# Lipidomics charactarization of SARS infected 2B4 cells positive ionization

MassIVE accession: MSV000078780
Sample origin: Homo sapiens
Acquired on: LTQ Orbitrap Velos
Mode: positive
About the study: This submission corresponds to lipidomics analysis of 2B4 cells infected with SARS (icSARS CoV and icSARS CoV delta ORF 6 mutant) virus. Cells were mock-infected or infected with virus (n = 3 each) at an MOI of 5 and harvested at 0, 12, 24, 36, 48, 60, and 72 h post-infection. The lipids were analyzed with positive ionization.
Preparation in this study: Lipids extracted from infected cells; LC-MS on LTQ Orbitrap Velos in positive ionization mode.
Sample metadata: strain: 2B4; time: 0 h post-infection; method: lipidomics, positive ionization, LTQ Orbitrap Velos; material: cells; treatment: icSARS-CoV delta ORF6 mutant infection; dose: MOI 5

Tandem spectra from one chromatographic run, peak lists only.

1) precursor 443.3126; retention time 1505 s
233.176=3.6 | 270.245=16.5 | 271.235=6.0 | 331.155=5.7 | 369.251=3.3 | 373.156=5.9 | 386.250=4.0 | 387.236=100.0 | 397.316=5.1 | 407.295=4.3 | 424.356=3.4 | 425.302=31.6 | 426.278=4.4

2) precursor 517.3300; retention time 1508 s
404.186=6.8 | 405.192=5.1 | 459.299=14.1 | 460.279=100.0 | 461.209=79.7 | 461.854=3.9

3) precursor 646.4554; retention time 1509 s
132.013=81.4 | 183.983=14.7 | 288.263=4.3 | 321.196=9.1 | 358.260=5.4 | 359.325=5.5 | 369.261=4.3 | 392.252=4.9 | 405.252=6.9 | 420.247=7.8 | 437.486=6.1 | 476.464=5.6 | 483.400=3.8 | 503.230=48.0 | 505.324=6.9 | 509.782=4.6 | 515.366=6.5 | 516.293=6.7 | 547.274=5.6 | 571.387=4.3 | 573.418=13.1 | 586.319=8.7 | 589.408=5.9 | 590.299=16.6 | 591.351=12.7 | 600.216=7.0 | 603.358=4.5 | 610.233=7.5 | 611.358=28.7 | 612.313=4.0 | 618.391=5.3 | 619.497=3.8 | 626.710=6.9 | 628.330=100.0 | 629.372=59.3 | 637.509=9.4

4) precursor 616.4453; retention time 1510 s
243.151=4.3 | 270.209=7.1 | 277.228=4.6 | 288.277=10.9 | 298.316=11.8 | 323.163=5.0 | 327.256=8.5 | 328.237=11.0 | 329.206=12.5 | 330.346=6.8 | 339.290=6.7 | 341.301=12.3 | 342.322=6.2 | 441.305=5.2 | 453.472=9.4 | 472.578=4.8 | 473.566=4.6 | 485.940=5.1 | 487.109=5.2 | 515.437=29.5 | 529.322=8.8 | 542.395=4.9 | 556.429=6.8 | 560.321=21.0 | 570.357=6.5 | 572.461=6.0 | 573.490=7.6 | 580.406=8.6 | 581.352=27.7 | 585.675=8.5 | 588.430=5.9 | 598.377=100.0 | 599.387=42.1 | 600.171=7.1 | 607.551=84.6 | 608.544=7.2

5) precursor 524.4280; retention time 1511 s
195.086=1.7 | 270.250=14.4 | 271.249=1.4 | 281.137=1.9 | 506.428=42.0 | 507.424=12.8 | 524.433=100.0

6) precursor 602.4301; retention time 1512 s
135.043=10.3 | 145.038=11.9 | 147.029=10.2 | 159.061=10.3 | 161.076=12.1 | 163.094=21.3 | 175.086=12.8 | 189.110=9.7 | 239.191=26.8 | 240.176=18.5 | 247.196=12.4 | 263.188=15.7 | 265.210=51.7 | 266.140=10.7 | 271.265=14.8 | 272.194=16.0 | 289.213=20.7 | 290.197=21.6 | 313.250=13.9 | 314.230=13.9 | 319.231=24.2 | 320.261=12.0 | 321.267=13.9 | 328.261=12.1 | 339.245=11.3 | 340.246=9.8 | 341.263=15.5 | 345.257=67.0 | 346.253=100.0 | 347.241=23.1 | 459.347=13.3 | 528.491=19.5 | 529.471=19.7 | 546.563=13.5 | 547.462=21.2 | 585.440=24.9

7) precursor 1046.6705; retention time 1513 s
325.365=19.7 | 327.727=14.7 | 366.884=11.2 | 463.144=9.6 | 603.356=16.1 | 640.068=22.3 | 664.490=11.6 | 665.787=18.9 | 688.346=9.7 | 697.786=17.6 | 724.551=20.1 | 732.937=12.9 | 745.401=20.0 | 780.595=9.6 | 843.594=9.1 | 861.628=19.8 | 902.742=9.6 | 910.639=11.8 | 921.385=13.4 | 922.843=9.2 | 930.815=12.8 | 937.620=12.1 | 951.509=9.7 | 962.862=15.2 | 965.658=10.4 | 972.572=15.7 | 986.655=20.2 | 990.541=18.9 | 1000.716=10.1 | 1001.564=14.4 | 1009.811=21.0 | 1011.526=29.6 | 1016.564=9.3 | 1018.914=11.3 | 1028.502=100.0 | 1029.309=47.2

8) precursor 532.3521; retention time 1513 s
245.178=3.5 | 268.228=3.4 | 270.222=3.6 | 288.250=5.1 | 391.271=7.5 | 418.353=5.2 | 420.179=5.1 | 473.309=4.3 | 474.276=20.6 | 475.264=28.9 | 476.268=100.0 | 477.286=5.2 | 486.433=5.1 | 496.343=3.5 | 497.350=6.3 | 513.456=6.9 | 514.362=24.2 | 515.300=18.7

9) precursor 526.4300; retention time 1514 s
195.137=13.8 | 196.140=7.6 | 209.234=5.8 | 255.990=5.6 | 270.277=24.9 | 271.281=35.2 | 322.102=5.1 | 441.325=5.9 | 507.423=58.7 | 508.426=9.1 | 526.435=100.0

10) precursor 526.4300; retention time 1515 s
270.324=15.5 | 271.318=19.5 | 507.521=100.0 | 508.475=14.2

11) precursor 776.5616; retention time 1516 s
109.101=2.6 | 139.075=3.0 | 149.132=2.6 | 151.147=2.6 | 167.142=1.9 | 184.072=9.6 | 195.137=58.0 | 281.173=38.9 | 340.210=2.9 | 492.403=2.4 | 594.360=5.4 | 776.563=100.0

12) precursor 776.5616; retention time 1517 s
183.981=2.9 | 195.036=13.8 | 281.096=38.6 | 282.096=2.3 | 340.160=1.6 | 492.373=2.5 | 496.380=5.0 | 522.383=1.2 | 576.315=1.2 | 577.501=6.6 | 591.535=17.6 | 594.345=18.6 | 595.320=1.9 | 758.533=5.8 | 776.560=100.0

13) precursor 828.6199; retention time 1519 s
184.004=8.9 | 296.203=3.5 | 314.228=100.0 | 517.355=3.0 | 627.503=3.1 | 628.643=5.0 | 629.519=51.1 | 643.519=20.0 | 687.504=4.4 | 741.500=4.0 | 792.505=3.7 | 793.544=3.5 | 810.571=32.7 | 811.523=7.1

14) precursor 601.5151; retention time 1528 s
131.005=5.2 | 132.998=4.1 | 135.083=5.7 | 145.067=6.0 | 149.056=5.0 | 159.052=6.0 | 161.062=7.5 | 163.150=10.9 | 173.062=5.9 | 175.069=7.8 | 177.156=5.1 | 187.094=5.4 | 189.116=7.7 | 201.113=4.7 | 203.102=5.4 | 229.147=4.7 | 239.139=16.4 | 261.149=4.4 | 263.254=7.9 | 265.198=12.0 | 271.194=19.2 | 289.195=16.1 | 313.218=77.7 | 314.230=15.0 | 315.228=8.7 | 319.217=11.0 | 321.215=4.5 | 327.208=8.5 | 337.248=4.5 | 339.236=21.4 | 341.372=5.2 | 345.246=72.8 | 527.441=12.3 | 545.348=14.6 | 583.405=13.2 | 601.520=100.0

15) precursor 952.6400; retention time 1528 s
710.354=9.9 | 711.364=15.8 | 748.500=4.4 | 749.482=8.7 | 765.468=4.9 | 766.435=24.8 | 767.417=60.2 | 804.380=7.6 | 805.461=26.1 | 822.498=35.1 | 823.480=100.0 | 861.574=10.2 | 878.609=3.3 | 879.493=14.9 | 917.506=14.2

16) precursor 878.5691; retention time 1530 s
184.089=22.8 | 550.362=8.4 | 568.316=100.0 | 569.361=4.3 | 570.440=4.6 | 577.633=5.8 | 578.960=4.1 | 579.617=4.1 | 594.357=10.8 | 605.448=7.5 | 618.563=7.5 | 619.661=4.5 | 640.360=8.5 | 679.629=7.1 | 693.596=15.7 | 712.421=10.2 | 731.522=4.7 | 749.558=7.0 | 787.541=3.8 | 790.945=4.0 | 791.585=7.5 | 792.644=4.9 | 806.409=5.0 | 818.503=4.4 | 819.608=6.1 | 822.668=8.0 | 824.610=4.2 | 834.456=7.0 | 840.723=4.6 | 842.520=17.8 | 843.612=6.8 | 844.543=6.3 | 848.376=4.7 | 860.544=66.1 | 861.665=22.8 | 862.855=4.4

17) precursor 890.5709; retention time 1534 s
184.044=3.8 | 259.209=3.3 | 283.061=8.8 | 287.070=7.6 | 505.256=9.8 | 506.199=8.4 | 507.193=4.7 | 548.628=13.0 | 565.338=4.1 | 566.623=3.2 | 599.620=4.9 | 603.375=3.9 | 608.123=3.8 | 609.579=20.9 | 616.563=4.1 | 630.600=8.5 | 631.532=20.8 | 649.540=3.9 | 651.389=3.2 | 694.482=4.2 | 705.662=16.1 | 761.519=6.4 | 799.480=6.3 | 803.499=5.6 | 817.510=9.1 | 818.650=4.3 | 834.576=24.8 | 835.589=9.4 | 836.684=3.8 | 847.602=4.5 | 854.627=8.4 | 855.645=7.0 | 861.590=10.5 | 872.565=100.0 | 873.612=21.8 | 882.220=8.8

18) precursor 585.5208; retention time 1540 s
130.979=6.5 | 157.028=8.0 | 169.071=6.6 | 171.019=7.4 | 183.124=5.6 | 185.051=7.0 | 187.175=5.4 | 199.053=6.0 | 201.119=5.6 | 203.080=25.9 | 204.098=12.9 | 213.091=7.3 | 225.172=8.3 | 226.158=6.5 | 241.063=9.4 | 242.149=5.7 | 263.219=5.3 | 269.161=68.9 | 270.171=69.6 | 271.181=11.5 | 272.163=11.6 | 281.204=18.5 | 282.215=16.4 | 287.186=16.6 | 288.176=19.4 | 297.111=60.0 | 298.114=100.0 | 299.134=85.1 | 300.239=10.9 | 344.198=6.0 | 353.263=6.4 | 354.320=8.9 | 530.325=12.2 | 568.403=22.7 | 569.292=51.2 | 585.523=10.5

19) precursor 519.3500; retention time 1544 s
406.244=4.7 | 444.308=13.7 | 445.313=3.4 | 461.511=20.6 | 462.294=100.0 | 463.207=25.3 | 500.310=8.4

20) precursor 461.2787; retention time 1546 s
387.194=24.3 | 405.191=100.0 | 425.274=3.8 | 443.257=21.0

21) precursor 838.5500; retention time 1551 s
573.325=17.0 | 578.533=6.6 | 625.376=3.8 | 653.578=100.0 | 660.396=3.4 | 700.442=7.0 | 820.568=12.9 | 821.457=30.4

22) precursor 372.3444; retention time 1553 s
129.044=54.2 | 270.265=100.0 | 283.237=12.1 | 316.258=5.4

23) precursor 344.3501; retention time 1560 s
96.092=3.4 | 98.127=3.3 | 106.063=7.1 | 193.113=4.0 | 231.967=3.2 | 249.194=3.4 | 250.268=3.9 | 268.337=5.0 | 269.294=10.1 | 270.228=14.8 | 283.286=7.2 | 285.272=3.8 | 286.329=7.7 | 287.286=25.3 | 288.243=100.0 | 289.089=12.7 | 298.268=90.3 | 312.282=4.0 | 326.326=21.2 | 327.338=9.4

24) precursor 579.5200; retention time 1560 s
237.101=2.2 | 238.168=2.2 | 239.155=7.6 | 240.177=8.1 | 241.237=3.1 | 247.195=2.9 | 248.187=3.0 | 249.148=2.0 | 265.186=11.1 | 266.193=15.3 | 267.272=9.4 | 270.224=59.2 | 321.199=2.4 | 322.242=3.8 | 323.268=2.4 | 337.140=3.7 | 505.535=4.2 | 523.346=7.6 | 561.398=8.2 | 562.447=19.8 | 579.515=100.0

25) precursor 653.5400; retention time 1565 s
142.991=9.1 | 145.016=11.9 | 157.031=10.7 | 159.034=11.5 | 161.071=8.8 | 169.051=11.1 | 171.048=13.2 | 173.153=9.5 | 183.043=13.2 | 184.031=8.1 | 185.082=12.3 | 187.086=9.4 | 197.073=9.2 | 199.075=9.6 | 201.097=12.2 | 211.065=10.2 | 213.096=10.9 | 214.066=8.4 | 215.117=8.5 | 239.097=8.0 | 265.174=13.8 | 267.195=11.8 | 268.187=9.1 | 293.164=8.5 | 294.176=9.4 | 339.241=12.1 | 341.275=82.2 | 342.258=100.0 | 343.259=23.5 | 367.226=16.2 | 368.240=23.1 | 369.236=10.6 | 371.272=13.5 | 597.347=11.2 | 635.498=11.4 | 653.533=54.2

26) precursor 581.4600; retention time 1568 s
270.243=91.2 | 271.248=57.5 | 337.160=6.1 | 338.192=4.0 | 371.025=18.7 | 525.263=11.6 | 562.456=10.3 | 563.447=31.8 | 581.454=100.0

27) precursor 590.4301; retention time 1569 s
265.220=3.4 | 303.138=18.0 | 313.268=5.1 | 314.223=7.6 | 420.245=6.5 | 475.225=5.8 | 476.266=23.9 | 530.400=6.0 | 534.328=7.4 | 544.432=6.7 | 555.309=5.8 | 572.459=20.6 | 573.376=100.0

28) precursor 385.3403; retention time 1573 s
131.098=3.8 | 143.025=6.0 | 145.094=3.1 | 173.122=6.9 | 176.103=19.8 | 190.081=4.4 | 209.179=4.6 | 210.196=4.0 | 226.139=4.9 | 243.149=26.1 | 270.241=17.1 | 273.122=4.3 | 293.293=5.1 | 311.216=4.9 | 324.275=3.7 | 329.150=23.9 | 339.269=3.1 | 349.190=4.8 | 367.245=100.0

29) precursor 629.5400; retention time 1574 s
203.147=3.5 | 269.193=5.4 | 270.193=6.4 | 341.290=70.3 | 342.276=100.0 | 343.265=40.7 | 629.544=3.1

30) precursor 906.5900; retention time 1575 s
327.223=4.9 | 568.569=5.2 | 593.280=6.1 | 622.497=6.7 | 624.505=5.1 | 627.546=8.1 | 645.492=5.6 | 646.558=25.4 | 664.531=5.5 | 672.435=7.2 | 688.449=5.2 | 707.513=9.9 | 720.834=5.9 | 721.526=12.8 | 765.450=9.1 | 772.494=5.0 | 777.262=16.7 | 805.588=7.7 | 806.634=6.7 | 808.325=7.3 | 809.153=5.7 | 815.457=11.0 | 842.872=5.4 | 846.598=16.8 | 847.677=5.8 | 850.547=14.7 | 852.522=7.6 | 860.567=5.9 | 862.838=6.2 | 870.465=12.1 | 871.798=10.7 | 874.486=6.2 | 876.438=5.0 | 877.585=21.5 | 888.584=100.0 | 889.603=72.7

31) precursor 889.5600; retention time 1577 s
342.367=3.1 | 343.242=4.0 | 627.546=18.2 | 628.574=31.0 | 629.577=100.0 | 871.619=9.2 | 872.555=3.5

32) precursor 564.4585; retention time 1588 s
270.245=39.4 | 321.173=8.9 | 546.465=21.1 | 547.427=1.6 | 564.456=100.0

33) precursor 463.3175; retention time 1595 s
197.059=7.6 | 290.193=4.7 | 341.306=4.1 | 355.188=9.2 | 363.255=4.0 | 389.249=5.3 | 390.245=3.8 | 403.278=3.4 | 407.196=55.2 | 417.413=7.3 | 425.326=23.1 | 427.383=9.1 | 428.273=3.8 | 435.346=6.4 | 445.304=100.0 | 446.180=17.5 | 448.190=4.4 | 454.940=3.5

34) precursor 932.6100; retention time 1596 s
286.984=72.1 | 287.995=13.4 | 421.293=6.2 | 438.426=8.1 | 564.600=5.4 | 602.477=9.3 | 618.363=5.2 | 627.627=27.1 | 628.583=7.1 | 658.534=5.9 | 672.537=16.1 | 673.597=8.4 | 691.384=19.0 | 703.468=5.8 | 707.512=5.4 | 729.342=6.8 | 736.587=7.9 | 747.276=19.1 | 765.606=5.4 | 768.516=5.6 | 774.598=6.8 | 785.552=16.4 | 791.512=9.0 | 803.519=14.5 | 841.516=5.8 | 858.577=8.9 | 859.622=9.4 | 873.060=11.1 | 876.544=28.2 | 888.707=7.8 | 896.579=19.8 | 897.528=5.1 | 903.672=28.4 | 914.671=100.0 | 915.711=27.9 | 918.642=5.3

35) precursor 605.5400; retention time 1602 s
135.044=2.6 | 137.037=2.1 | 149.064=3.0 | 151.080=2.2 | 153.088=1.4 | 163.090=2.2 | 165.106=1.9 | 177.094=1.7 | 245.236=2.0 | 246.249=1.4 | 247.182=7.0 | 248.162=3.3 | 249.172=3.3 | 250.145=1.4 | 263.196=6.9 | 264.186=5.6 | 265.191=30.6 | 266.192=9.3 | 267.198=13.6 | 268.191=3.6 | 319.220=5.9 | 320.235=8.5 | 321.227=9.2 | 322.246=2.1 | 323.331=1.9 | 340.269=1.5 | 341.256=2.6 | 342.341=1.8 | 530.563=4.1 | 531.477=7.4 | 548.535=1.8 | 549.383=7.5 | 550.293=3.5 | 587.394=9.9 | 588.327=2.0 | 605.540=100.0

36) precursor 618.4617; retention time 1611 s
184.134=4.0 | 265.282=9.8 | 279.294=8.6 | 288.342=4.6 | 316.282=3.7 | 336.362=3.6 | 341.361=4.2 | 342.384=8.1 | 343.335=9.1 | 363.187=6.2 | 476.474=4.2 | 489.347=5.7 | 513.343=4.3 | 531.361=52.6 | 543.335=3.5 | 544.370=6.3 | 545.510=6.6 | 558.373=3.2 | 561.468=3.1 | 562.433=13.8 | 563.404=3.5 | 572.534=3.1 | 582.607=4.0 | 583.508=10.3 | 588.587=3.4 | 600.416=100.0 | 601.415=46.1 | 609.568=3.9

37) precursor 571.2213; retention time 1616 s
197.126=18.1 | 311.243=3.2 | 339.944=12.6 | 514.349=5.8 | 515.302=21.0 | 552.521=7.7 | 553.551=30.4 | 554.185=100.0 | 562.900=4.4

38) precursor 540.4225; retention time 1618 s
167.053=4.5 | 195.060=5.8 | 253.133=3.0 | 270.236=71.3 | 271.210=12.5 | 272.190=2.5 | 281.100=18.7 | 286.241=2.8 | 288.251=10.9 | 289.244=2.3 | 297.217=3.8 | 298.253=2.7 | 304.305=6.9 | 316.261=8.4 | 340.274=9.3 | 344.253=10.1 | 345.253=2.7 | 358.185=11.2 | 397.405=2.5 | 414.422=8.3 | 466.407=3.3 | 484.332=24.2 | 494.389=6.5 | 496.459=2.8 | 521.513=21.5 | 522.419=58.7 | 523.374=22.8 | 540.419=100.0

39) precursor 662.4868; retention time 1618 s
184.051=13.9 | 341.252=23.3 | 419.402=3.6 | 551.392=17.3 | 564.471=3.5 | 589.415=4.5 | 606.493=9.5 | 607.388=100.0 | 616.440=3.3 | 626.650=3.1 | 627.458=14.4 | 632.571=3.3 | 643.518=4.6 | 644.495=40.3 | 645.473=44.2

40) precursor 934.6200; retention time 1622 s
283.022=16.7 | 650.011=5.3 | 652.568=9.2 | 653.537=3.3 | 654.659=3.9 | 673.602=12.7 | 674.492=100.0 | 675.584=3.9 | 676.674=10.0 | 692.478=8.1 | 749.386=10.0 | 768.564=3.3 | 878.538=13.1 | 898.773=4.2 | 905.535=13.6 | 916.691=31.5 | 917.732=9.5
